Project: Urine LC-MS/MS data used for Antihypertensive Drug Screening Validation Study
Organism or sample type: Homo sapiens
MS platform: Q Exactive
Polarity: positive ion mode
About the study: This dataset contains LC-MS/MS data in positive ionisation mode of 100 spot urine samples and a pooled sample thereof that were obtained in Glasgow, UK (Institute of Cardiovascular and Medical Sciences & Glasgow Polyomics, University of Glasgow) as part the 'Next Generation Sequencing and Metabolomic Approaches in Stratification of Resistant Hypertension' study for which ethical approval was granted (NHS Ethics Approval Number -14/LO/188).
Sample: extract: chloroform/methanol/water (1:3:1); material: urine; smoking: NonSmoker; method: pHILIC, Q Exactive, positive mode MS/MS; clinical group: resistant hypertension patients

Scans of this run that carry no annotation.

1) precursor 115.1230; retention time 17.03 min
55.0544 | 3833; 57.0574 | 695; 72.0811 | 10000; 74.0965 | 2217; 98.0958 | 550; 115.1233 | 389

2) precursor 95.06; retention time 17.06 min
52.9193 | 568; 53.9979 | 9780; 54.0338 | 3845; 68.0497 | 1637; 95.0601 | 10000

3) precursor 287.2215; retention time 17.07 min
53.0023 | 391; 54.0097 | 273; 55.0547 | 1853; 68.0709 | 277; 69.0700 | 9150; 83.0851 | 367; 111.1164 | 10000; 161.9104 | 339;
285.0991 | 442

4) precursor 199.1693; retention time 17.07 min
53.0024 | 950; 55.0544 | 1648; 56.9651 | 440; 69.0700 | 10000; 71.0492 | 209; 83.0858 | 459; 111.1164 | 7505; 158.1531 | 296

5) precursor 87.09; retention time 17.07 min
53.0390 | 1236; 58.0651 | 226; 70.0650 | 10000; 87.0918 | 1594

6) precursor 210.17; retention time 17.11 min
59.0494 | 10000; 59.9020 | 296; 84.9839 | 360; 94.9011 | 327; 110.8846 | 383; 117.0904 | 2861; 128.9541 | 3125; 128.9723 | 391;
139.1232 | 472; 193.1426 | 553

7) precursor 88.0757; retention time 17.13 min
53.0026 | 277; 53.0389 | 221; 58.0655 | 161; 60.0809 | 240; 70.0649 | 7300; 71.0491 | 646; 71.0685 | 267; 88.0753 | 10000

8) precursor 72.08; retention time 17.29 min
53.0389 | 76; 55.0547 | 2600; 56.0497 | 209; 57.0574 | 1204; 72.0810 | 10000

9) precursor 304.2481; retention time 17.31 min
53.0027 | 611; 55.0547 | 1151; 69.0700 | 7251; 71.0491 | 208; 83.0859 | 297; 111.1164 | 10000; 199.1687 | 1327

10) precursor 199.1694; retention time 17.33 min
53.0026 | 780; 55.0547 | 1766; 69.0700 | 10000; 83.0858 | 263; 111.1163 | 6826

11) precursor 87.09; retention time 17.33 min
53.0389 | 1180; 58.0655 | 317; 70.0650 | 10000; 87.0918 | 1394

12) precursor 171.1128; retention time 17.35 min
55.0542 | 475; 57.0573 | 1094; 70.0654 | 253; 72.0447 | 1816; 72.0810 | 410; 83.0858 | 301; 84.0809 | 922; 89.0707 | 1256;
100.1115 | 253; 108.0804 | 1000; 111.0919 | 4229; 114.0911 | 262; 125.1076 | 10000; 171.1133 | 7100

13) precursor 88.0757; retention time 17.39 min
53.0026 | 234; 53.0389 | 238; 70.0650 | 7217; 71.0491 | 552; 71.0685 | 337; 88.0753 | 10000

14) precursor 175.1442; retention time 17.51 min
60.0809 | 704; 70.0649 | 10000; 72.0809 | 5386; 84.0809 | 3105; 116.0710 | 3367; 158.1171 | 1174; 175.1449 | 3391

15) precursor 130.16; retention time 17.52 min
56.9084 | 594; 57.0700 | 1204; 73.0472 | 639; 74.0964 | 1340; 84.0809 | 1434; 130.1583 | 10000

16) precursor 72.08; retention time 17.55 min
53.0389 | 56; 55.0547 | 2566; 56.0497 | 206; 57.0578 | 1475; 72.0810 | 10000

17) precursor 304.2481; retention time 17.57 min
53.0028 | 609; 55.0544 | 1074; 69.0700 | 7754; 83.0850 | 284; 111.1164 | 10000; 199.1686 | 1187

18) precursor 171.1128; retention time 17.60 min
55.0543 | 761; 57.0573 | 1031; 70.0649 | 999; 72.0445 | 2070; 72.0804 | 465; 83.0858 | 246; 84.0809 | 882; 89.0707 | 1204;
100.1115 | 264; 108.0804 | 1255; 111.0919 | 4082; 125.1076 | 10000; 154.0867 | 298; 171.1134 | 8188

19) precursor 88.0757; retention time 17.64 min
53.0389 | 370; 70.0650 | 8193; 71.0492 | 856; 71.0685 | 297; 88.0753 | 10000

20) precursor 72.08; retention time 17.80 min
55.0547 | 2751; 56.0497 | 271; 57.0578 | 1477; 72.0810 | 10000

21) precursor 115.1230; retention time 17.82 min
55.0547 | 3958; 57.0578 | 722; 72.0810 | 10000; 74.0964 | 2030; 98.0958 | 560; 115.1231 | 511

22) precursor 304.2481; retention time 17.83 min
53.0027 | 482; 55.0547 | 1166; 69.0700 | 7847; 83.0850 | 220; 111.1163 | 10000; 199.1686 | 1300

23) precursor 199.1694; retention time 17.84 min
53.0028 | 984; 55.0547 | 1445; 69.0699 | 10000; 83.0850 | 493; 111.1174 | 7949; 158.1548 | 220

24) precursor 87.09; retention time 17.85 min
53.0389 | 1105; 58.0655 | 687; 70.0654 | 10000; 87.0917 | 1808

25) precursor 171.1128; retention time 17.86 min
55.0546 | 1082; 57.0573 | 1136; 70.0649 | 422; 72.0444 | 2300; 72.0810 | 455; 83.0850 | 382; 84.0809 | 992; 89.0707 | 1224;
108.0804 | 1310; 111.0920 | 4312; 113.1080 | 254; 125.1076 | 10000; 126.0916 | 310; 171.1134 | 7876

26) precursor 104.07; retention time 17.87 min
58.0655 | 4751; 60.0809 | 10000; 62.9819 | 1010; 72.0160 | 692

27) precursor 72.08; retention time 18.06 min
53.0026 | 61; 53.0389 | 90; 55.0547 | 2959; 56.0497 | 284; 57.0578 | 1332; 72.0810 | 10000

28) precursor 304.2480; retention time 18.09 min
53.0024 | 547; 55.0548 | 1166; 69.0700 | 7144; 111.1164 | 10000; 199.1682 | 1392

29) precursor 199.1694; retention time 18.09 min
53.0028 | 1110; 55.0548 | 1394; 69.0700 | 10000; 71.0492 | 234; 83.0858 | 269; 111.1164 | 6851

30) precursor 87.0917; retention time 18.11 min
53.0390 | 1035; 58.0655 | 597; 70.0650 | 10000; 87.0919 | 1838

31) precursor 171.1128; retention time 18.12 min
55.0542 | 1138; 57.0577 | 519; 70.0649 | 414; 72.0445 | 2703; 72.0810 | 417; 83.0858 | 312; 84.0809 | 358; 89.0707 | 1114;
100.1124 | 307; 108.0804 | 1160; 111.0919 | 3596; 125.1075 | 10000; 154.0848 | 243; 171.1130 | 7598

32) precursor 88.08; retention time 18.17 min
53.0389 | 347; 70.0649 | 10000; 71.0492 | 447; 71.0685 | 396

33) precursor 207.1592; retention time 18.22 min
51.0318 | 535; 55.0547 | 1147; 57.0700 | 3560; 89.0595 | 10000; 101.0964 | 1250; 103.9354 | 605; 133.0859 | 834; 138.0925 | 514;
145.1223 | 650; 146.8235 | 562; 165.1131 | 729

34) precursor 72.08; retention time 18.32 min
53.0389 | 79; 55.0547 | 2634; 56.0498 | 220; 57.0574 | 1490; 72.0810 | 10000

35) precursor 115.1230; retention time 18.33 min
55.0547 | 3657; 57.0574 | 713; 72.0811 | 10000; 74.0964 | 1624; 98.0960 | 640; 115.1232 | 506

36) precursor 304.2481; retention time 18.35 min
53.0027 | 583; 55.0544 | 1199; 69.0700 | 6719; 71.0492 | 221; 83.0851 | 229; 111.1164 | 10000; 199.1683 | 1233

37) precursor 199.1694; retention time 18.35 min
53.0026 | 736; 55.0547 | 1355; 69.0699 | 10000; 83.0858 | 280; 111.1174 | 6460; 158.1549 | 233; 199.1687 | 207

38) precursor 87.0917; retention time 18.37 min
53.0388 | 1181; 58.0655 | 602; 70.0654 | 10000; 87.0919 | 1805

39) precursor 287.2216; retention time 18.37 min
53.0026 | 566; 55.0542 | 1191; 69.0701 | 9966; 83.0851 | 311; 111.1164 | 10000; 152.9806 | 270; 199.1713 | 369

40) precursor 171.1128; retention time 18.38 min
55.0546 | 1301; 57.0577 | 1279; 70.0649 | 389; 72.0445 | 2937; 72.0810 | 339; 83.0858 | 280; 84.0809 | 508; 89.0707 | 1209;
108.0804 | 1153; 111.0917 | 4666; 113.1080 | 286; 125.1075 | 10000; 154.0866 | 327; 171.1131 | 8252

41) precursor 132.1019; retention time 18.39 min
70.0649 | 3320; 72.0804 | 1317; 88.0714 | 709; 88.0760 | 5479; 114.0911 | 3845; 132.1024 | 10000

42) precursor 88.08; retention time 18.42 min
53.0389 | 160; 70.0650 | 7588; 71.0491 | 373; 71.0685 | 372; 88.0761 | 10000

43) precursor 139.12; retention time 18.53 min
56.9652 | 10000; 70.0649 | 447; 98.0960 | 498; 111.0919 | 1168; 139.1232 | 6553

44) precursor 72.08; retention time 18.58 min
55.0547 | 2751; 56.0498 | 300; 57.0578 | 1355; 72.0810 | 10000

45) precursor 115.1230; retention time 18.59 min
55.0544 | 3699; 57.0574 | 814; 72.0811 | 10000; 74.0965 | 1967; 98.0962 | 497; 115.1231 | 438

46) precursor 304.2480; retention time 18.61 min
53.0024 | 521; 55.0544 | 1045; 69.0700 | 6948; 71.0492 | 207; 83.0851 | 298; 111.1164 | 10000; 199.1687 | 1202

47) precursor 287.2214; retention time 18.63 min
53.0023 | 1053; 55.0543 | 1429; 69.0701 | 10000; 73.0365 | 212; 82.0913 | 239; 83.0851 | 254; 111.1165 | 9409

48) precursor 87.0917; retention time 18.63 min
53.0391 | 1145; 58.0655 | 600; 70.0650 | 10000; 87.0919 | 1702

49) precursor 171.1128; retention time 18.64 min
55.0547 | 550; 57.0578 | 1034; 70.0655 | 1036; 72.0445 | 1929; 72.0810 | 304; 80.0498 | 237; 83.0851 | 325; 84.0810 | 323;
89.0707 | 459; 108.0805 | 960; 110.0849 | 235; 111.0919 | 4539; 125.1076 | 10000; 171.1134 | 7520

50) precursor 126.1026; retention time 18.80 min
68.0496 | 1555; 97.0766 | 420; 109.0764 | 10000; 126.1024 | 1831

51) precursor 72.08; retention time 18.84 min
53.0389 | 56; 55.0547 | 2642; 56.0497 | 215; 57.0578 | 1398; 72.0810 | 10000

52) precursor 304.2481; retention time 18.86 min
53.0028 | 459; 55.0548 | 1137; 69.0700 | 7144; 71.0492 | 203; 83.0851 | 201; 111.1164 | 10000; 199.1685 | 1110

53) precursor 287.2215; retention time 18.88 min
53.0023 | 430; 55.0547 | 1364; 57.0704 | 271; 69.0699 | 9702; 83.0858 | 441; 111.1173 | 10000; 121.9118 | 368; 150.8162 | 338

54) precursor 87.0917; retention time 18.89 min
53.0391 | 1031; 58.0655 | 659; 70.0650 | 10000; 87.0920 | 1417

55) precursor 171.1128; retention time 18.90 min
55.0546 | 1056; 57.0577 | 999; 70.0654 | 495; 72.0445 | 2216; 72.0810 | 476; 83.0858 | 402; 84.0809 | 980; 89.0707 | 549;
100.1124 | 284; 108.0815 | 1277; 111.0919 | 4023; 125.1075 | 10000; 125.1329 | 277; 171.1130 | 9419

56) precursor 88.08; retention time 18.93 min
53.0026 | 231; 53.0389 | 191; 60.0814 | 151; 70.0649 | 7388; 71.0491 | 265; 71.0685 | 564; 88.0761 | 10000

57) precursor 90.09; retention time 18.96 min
55.0548 | 1638; 56.0497 | 244; 57.0577 | 298; 70.0655 | 442; 72.0810 | 10000; 73.0839 | 899; 73.9490 | 210; 90.0912 | 5054

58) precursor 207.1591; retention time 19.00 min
55.0547 | 822; 57.0700 | 3289; 89.0596 | 10000; 100.0242 | 610; 101.0964 | 1405; 133.0859 | 863; 143.0294 | 839; 151.0959 | 1219

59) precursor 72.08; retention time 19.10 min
55.0547 | 2527; 56.0497 | 97; 57.0578 | 1273; 70.0649 | 54; 72.0810 | 10000

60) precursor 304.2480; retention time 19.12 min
53.0027 | 540; 55.0544 | 1091; 69.0700 | 7451; 71.0491 | 207; 83.0852 | 338; 111.1164 | 10000; 199.1685 | 1307

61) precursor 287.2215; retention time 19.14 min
53.0023 | 945; 55.0547 | 1605; 69.0700 | 9907; 111.1164 | 10000; 148.9816 | 225; 235.1751 | 254; 237.1025 | 234

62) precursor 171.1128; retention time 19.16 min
55.0543 | 434; 57.0577 | 1083; 70.0649 | 881; 72.0445 | 2330; 72.0804 | 448; 83.0858 | 344; 84.0809 | 583; 89.0707 | 559;
108.0804 | 995; 111.0919 | 3616; 115.1291 | 247; 119.8757 | 217; 125.1075 | 10000; 171.1131 | 8447

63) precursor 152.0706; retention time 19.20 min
59.0493 | 621; 65.0386 | 1151; 69.0699 | 620; 110.0596 | 10000; 111.0442 | 763; 152.0710 | 8130

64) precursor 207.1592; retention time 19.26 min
55.0546 | 692; 57.0700 | 2842; 87.9915 | 643; 89.0595 | 10000; 101.0964 | 1218; 113.0099 | 619; 133.0858 | 1168; 151.0959 | 1116

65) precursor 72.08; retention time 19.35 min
55.0547 | 2517; 56.0497 | 233; 57.0578 | 1221; 72.0810 | 10000

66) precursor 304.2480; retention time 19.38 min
53.0024 | 463; 55.0548 | 1236; 69.0700 | 7627; 83.0851 | 316; 111.1164 | 10000; 199.1684 | 1270

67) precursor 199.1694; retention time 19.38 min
53.0027 | 832; 55.0547 | 1738; 69.0700 | 10000; 111.1163 | 6372; 158.1549 | 258

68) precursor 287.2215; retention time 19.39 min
53.0023 | 342; 55.0547 | 1255; 57.0700 | 257; 69.0701 | 10000; 108.9468 | 314; 111.1164 | 9272; 116.8770 | 329; 125.0215 | 272;
128.1359 | 255; 134.0154 | 282; 277.9010 | 369

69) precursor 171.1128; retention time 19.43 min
55.0547 | 1140; 57.0573 | 1064; 64.9785 | 246; 70.0655 | 438; 72.0445 | 1823; 72.0804 | 370; 84.0809 | 543; 89.0707 | 532;
100.1125 | 290; 108.0804 | 1165; 110.0838 | 246; 111.0919 | 3972; 125.1075 | 10000; 171.1132 | 8550

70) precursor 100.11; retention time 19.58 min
55.0548 | 3303; 72.0810 | 3430; 74.8984 | 185; 83.0858 | 997; 100.1124 | 10000

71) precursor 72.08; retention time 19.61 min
53.0389 | 89; 55.0547 | 2664; 56.0497 | 129; 57.0578 | 1497; 72.0810 | 10000

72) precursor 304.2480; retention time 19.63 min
53.0028 | 460; 55.0548 | 956; 69.0700 | 7183; 71.0492 | 205; 83.0859 | 286; 111.1164 | 10000; 199.1683 | 1351

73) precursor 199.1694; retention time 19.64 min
53.0024 | 845; 55.0544 | 1242; 69.0700 | 10000; 83.0851 | 429; 111.1163 | 5962

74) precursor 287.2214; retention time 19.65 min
53.0026 | 469; 55.0546 | 1169; 57.9938 | 272; 69.0699 | 9155; 73.0442 | 262; 81.8681 | 276; 83.0858 | 361; 111.1163 | 10000;
204.1413 | 378; 284.2562 | 352

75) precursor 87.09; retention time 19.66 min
53.0390 | 1302; 58.0655 | 220; 70.0655 | 10000; 87.0920 | 1692

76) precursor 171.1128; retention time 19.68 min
55.0546 | 317; 57.0573 | 822; 70.0649 | 897; 72.0447 | 1710; 72.0810 | 343; 84.0802 | 793; 89.0707 | 1012; 108.0804 | 372;
111.0920 | 3804; 125.1076 | 10000; 126.0903 | 254; 154.0867 | 449; 162.8268 | 205; 171.1133 | 9102

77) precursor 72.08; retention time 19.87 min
55.0547 | 2991; 56.0498 | 135; 57.0574 | 1393; 72.0810 | 10000

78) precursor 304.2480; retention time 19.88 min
53.0024 | 600; 55.0544 | 1299; 69.0700 | 7603; 83.0858 | 275; 111.1164 | 10000; 199.1682 | 1339

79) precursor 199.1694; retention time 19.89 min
53.0027 | 957; 55.0547 | 1595; 69.0700 | 10000; 111.1164 | 6362

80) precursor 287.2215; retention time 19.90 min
53.0023 | 597; 55.0544 | 2004; 69.0700 | 10000; 110.0718 | 240; 111.0620 | 251; 111.1164 | 7920; 154.9942 | 268; 245.7393 | 281

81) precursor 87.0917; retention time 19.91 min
53.0390 | 1370; 58.0655 | 477; 70.0655 | 10000; 87.0919 | 1392

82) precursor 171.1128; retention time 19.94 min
55.0543 | 577; 56.0493 | 212; 57.0573 | 944; 70.0649 | 483; 72.0444 | 2280; 72.0810 | 927; 82.9473 | 220; 84.0810 | 1096;
89.0707 | 576; 108.0805 | 1181; 111.0918 | 4109; 125.1076 | 10000; 126.0916 | 323; 171.1132 | 8857

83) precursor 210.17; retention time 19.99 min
59.0493 | 10000; 61.9157 | 325; 72.0804 | 319; 117.0918 | 1984; 128.9542 | 1660; 148.9608 | 430; 193.1426 | 743

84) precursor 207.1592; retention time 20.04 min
55.0546 | 1449; 57.0700 | 1567; 89.0595 | 10000; 100.9827 | 656; 101.0964 | 1065; 133.0858 | 1014; 151.0976 | 652; 176.0809 | 705

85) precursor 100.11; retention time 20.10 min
55.0547 | 3679; 72.0810 | 3638; 83.0851 | 1163; 100.1124 | 10000

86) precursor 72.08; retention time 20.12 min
53.0389 | 105; 55.0548 | 2588; 56.0498 | 74; 57.0574 | 1461; 72.0810 | 10000

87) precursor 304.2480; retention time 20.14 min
53.0024 | 591; 55.0544 | 1169; 69.0701 | 7676; 83.0858 | 219; 111.1164 | 10000; 199.1685 | 1365

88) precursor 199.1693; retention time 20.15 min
53.0024 | 926; 55.0544 | 1567; 69.0700 | 10000; 71.0492 | 544; 83.0851 | 300; 111.1165 | 7905

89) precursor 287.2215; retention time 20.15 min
53.0027 | 270; 55.0547 | 1443; 69.0700 | 10000; 71.0486 | 207; 97.0340 | 219; 111.1163 | 8359

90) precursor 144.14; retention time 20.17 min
72.0810 | 10000; 101.1157 | 793

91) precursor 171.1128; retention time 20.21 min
55.0547 | 566; 57.0578 | 489; 70.0649 | 320; 72.0446 | 2122; 72.0810 | 397; 84.0810 | 945; 89.0707 | 448; 100.1125 | 484;
108.0805 | 1160; 111.0917 | 4026; 114.0911 | 271; 125.1076 | 10000; 154.0867 | 417; 171.1133 | 9302
